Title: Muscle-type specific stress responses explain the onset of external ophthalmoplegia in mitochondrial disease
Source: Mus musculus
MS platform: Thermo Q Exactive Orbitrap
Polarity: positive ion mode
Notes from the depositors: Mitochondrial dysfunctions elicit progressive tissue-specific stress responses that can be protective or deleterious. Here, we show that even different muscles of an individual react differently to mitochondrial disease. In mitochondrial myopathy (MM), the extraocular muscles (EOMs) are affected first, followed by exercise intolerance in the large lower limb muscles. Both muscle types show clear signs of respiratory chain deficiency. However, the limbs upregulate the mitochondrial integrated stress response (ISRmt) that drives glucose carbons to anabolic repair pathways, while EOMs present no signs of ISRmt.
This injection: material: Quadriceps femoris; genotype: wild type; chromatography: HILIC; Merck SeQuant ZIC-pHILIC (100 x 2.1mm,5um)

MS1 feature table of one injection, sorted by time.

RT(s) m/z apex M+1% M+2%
122 384.295 4.7e5 - -
122 341.232 4.4e5 - -
122 203.143 4.2e5 - -
122 279.194 4.2e5 - -
122 439.268 3.9e5 - -
122 322.201 3.9e5 - -
122 301.180 3.8e5 - -
122 469.176 3.6e5 - -
122 161.096 3.6e5 - -
122 696.437 3.3e5 - -
122 278.212 3.1e5 - -
122 274.238 3.1e5 - -
122 335.184 3.0e5 - -
122 119.049 3.0e5 - -
122 328.212 2.9e5 - -
122 251.164 2.8e5 - -
122 319.190 2.7e5 - -
122 332.243 2.6e5 - -
122 480.353 2.4e5 - -
124 249.148 1.4e6 - -
124 241.143 1.4e6 - -
124 526.293 1.3e6 - -
124 259.154 1.2e6 - -
124 309.170 1.0e6 - -
124 281.136 9.7e5 - -
124 239.128 9.2e5 - -
124 255.159 7.7e5 - -
124 241.180 7.1e5 - -
124 272.186 7.0e5 - -
124 332.207 6.0e5 - -
124 294.243 6.0e5 - -
124 281.174 5.6e5 - -
124 251.200 5.0e5 - -
124 215.164 5.0e5 - -
124 225.185 4.9e5 - -
124 247.133 4.3e5 - -
124 325.201 4.2e5 - -
124 237.185 4.0e5 - -
124 320.222 4.0e5 - -
124 367.246 3.9e5 - -
124 278.159 3.5e5 - -
124 318.228 3.4e5 - -
124 306.243 3.3e5 - -
124 382.259 3.3e5 - -
124 320.257 3.3e5 - -
124 314.232 2.9e5 - -
124 356.232 2.9e5 - -
125 318.191 1.5e6 - -
125 105.070 9.3e5 - -
125 239.164 8.7e5 - -
125 195.138 6.1e5 - -
125 286.201 5.3e5 - -
125 306.192 5.2e5 - -
125 283.190 5.2e5 - -
125 267.159 5.1e5 - -
125 294.206 4.8e5 - -
125 185.081 4.8e5 - -
125 299.147 4.7e5 - -
125 331.175 4.3e5 - -
125 295.152 4.2e5 - -
125 223.169 4.1e5 - -
125 253.143 4.0e5 - -
125 257.138 3.9e5 - -
125 320.171 3.7e5 - -
125 141.091 3.5e5 - -
125 280.225 3.5e5 - -
125 287.164 3.2e5 - -
125 305.173 3.2e5 - -
125 293.173 3.1e5 - -
125 280.154 3.0e5 - -
126 230.212 2.6e6 13 -
126 273.110 1.5e6 - -
126 177.127 1.3e6 - -
126 225.149 1.2e6 - -
126 227.164 1.1e6 - -
126 213.149 1.0e6 - -
126 248.149 9.9e5 - -
126 233.138 9.6e5 - -
126 236.165 9.5e5 - -
126 266.139 9.0e5 - -
126 221.117 8.6e5 - -
126 175.112 8.3e5 - -
126 353.157 7.8e5 - -
126 181.122 7.3e5 - -
126 262.165 7.1e5 - -
126 249.185 6.6e5 - -
126 149.060 6.0e5 - -
126 258.170 5.9e5 - -
126 334.186 5.8e5 - -
126 256.227 5.8e5 - -
126 272.222 5.6e5 - -
126 247.154 5.6e5 - -
126 300.217 5.4e5 - -
126 245.138 5.3e5 - -
126 151.075 5.2e5 - -
126 255.195 5.1e5 - -
126 454.150 4.9e5 - -
126 296.186 4.8e5 - -
126 219.123 4.7e5 - -
126 274.165 4.6e5 - -
